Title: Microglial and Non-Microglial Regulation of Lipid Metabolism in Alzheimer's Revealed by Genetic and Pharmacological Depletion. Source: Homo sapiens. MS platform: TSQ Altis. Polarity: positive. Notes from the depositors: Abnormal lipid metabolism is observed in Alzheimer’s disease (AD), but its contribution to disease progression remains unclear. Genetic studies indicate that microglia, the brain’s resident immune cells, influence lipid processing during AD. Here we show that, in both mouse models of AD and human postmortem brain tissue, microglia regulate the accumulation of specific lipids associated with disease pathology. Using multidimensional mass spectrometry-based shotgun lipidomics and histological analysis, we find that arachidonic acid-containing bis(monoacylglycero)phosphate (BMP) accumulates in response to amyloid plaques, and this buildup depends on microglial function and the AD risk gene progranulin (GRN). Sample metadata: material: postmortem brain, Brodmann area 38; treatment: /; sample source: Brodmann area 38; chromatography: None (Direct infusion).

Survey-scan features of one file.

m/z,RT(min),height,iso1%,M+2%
605.0,0.07,2.0e5,-,-
531.7,0.07,1.5e5,-,-
660.6,0.09,1.5e5,-,-
735.3,0.10,2.5e5,-,-
622.9,0.10,1.5e5,-,-
816.8,0.11,1.9e5,-,-
620.7,0.12,1.9e5,-,-
654.5,0.12,1.9e5,-,-
567.7,0.14,9.5e4,-,-
